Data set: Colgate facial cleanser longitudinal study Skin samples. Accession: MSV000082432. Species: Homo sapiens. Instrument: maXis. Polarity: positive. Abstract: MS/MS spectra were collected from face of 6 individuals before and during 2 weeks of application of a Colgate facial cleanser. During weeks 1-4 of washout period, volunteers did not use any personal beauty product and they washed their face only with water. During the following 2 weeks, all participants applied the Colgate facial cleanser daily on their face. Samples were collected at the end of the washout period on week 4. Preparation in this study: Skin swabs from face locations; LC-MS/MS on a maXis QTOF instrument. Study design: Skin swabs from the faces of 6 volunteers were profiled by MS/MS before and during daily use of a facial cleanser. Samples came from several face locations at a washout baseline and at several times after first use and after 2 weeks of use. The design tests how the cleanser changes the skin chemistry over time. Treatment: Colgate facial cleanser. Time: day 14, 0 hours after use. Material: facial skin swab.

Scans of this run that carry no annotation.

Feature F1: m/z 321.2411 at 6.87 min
strong: 321.2388
medium: 303.2384; 319.2211
weak: 82.0342; 93.0706; 111.1162; 146.9768; 165.0924; 238.0835; 249.1597; 302.2233; 303.1371; 319.1445

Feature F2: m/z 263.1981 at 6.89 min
strong: 114.0966; 123.1139; 135.0829; 152.0693; 166.0859; 175.1491; 176.1166; 195.1367; 232.2190; 246.2310; 261.1337

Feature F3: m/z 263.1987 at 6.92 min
strong: 263.2009
medium: 84.0804; 111.1178; 135.1126; 159.1131; 166.0911; 175.1461; 182.1518; 214.2162; 246.2218; 247.1415

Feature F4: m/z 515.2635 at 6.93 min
strong: 513.3584; 515.2651
medium: 289.1799; 397.2759; 435.3691
weak: 221.1134; 239.1519; 436.3805; 455.3181

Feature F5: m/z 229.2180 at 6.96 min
strong: 229.2178
medium: 103.0740
weak: 82.0722; 89.0599; 93.0682; 95.0895; 104.0843; 105.0604; 107.0827; 132.1138; 146.0950; 159.1415; 209.1923; 215.1817

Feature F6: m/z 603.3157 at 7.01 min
strong: 603.3110
medium: 483.3611
weak: 221.1362; 239.0852; 265.0968; 307.2531; 327.2016; 484.3681; 499.3563; 523.3553; 523.4192

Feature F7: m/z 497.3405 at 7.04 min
strong: 249.2229; 479.3307; 480.3300; 495.3469
medium: 121.0374; 169.0493; 235.2072; 245.1329; 245.1579; 271.2014; 276.1670; 284.1951; 328.3012; 411.3405; 412.2708; 432.2717; 437.3413; 461.3164

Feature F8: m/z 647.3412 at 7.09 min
strong: 567.4465; 647.3420
medium: 239.0890; 323.2505; 347.2540; 527.3998; 528.4109
weak: 140.0629; 227.1322; 320.2278; 332.2294; 335.2548; 337.2538; 345.8044; 348.2660; 539.4217; 644.4298; 645.3790

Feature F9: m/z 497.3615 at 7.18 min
strong: 497.3566
medium: 237.2195; 255.2281; 495.3434
weak: 97.1038; 101.0620; 125.0704; 163.1497; 238.2208; 243.2277; 278.2111; 324.3018; 372.1864; 457.3188; 458.3373; 459.3369; 479.3537; 479.3918

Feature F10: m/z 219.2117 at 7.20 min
strong: 219.2142
medium: 107.0880; 109.1030; 123.1185; 135.1156; 149.1341; 159.0752; 163.1429; 177.1719
weak: 93.0704; 121.1034; 137.1342; 217.1062

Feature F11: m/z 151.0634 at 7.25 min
strong: 151.0621
medium: 134.0571
weak: 85.0639; 109.1045

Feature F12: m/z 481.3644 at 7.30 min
strong: 479.3461; 481.3650
medium: 177.1170; 283.1739
weak: 101.0978; 111.0785; 125.0944; 133.0887; 193.1576; 223.1375; 225.1585; 239.1655; 263.1621; 285.1835; 301.2932; 433.3329; 441.1880; 479.3961
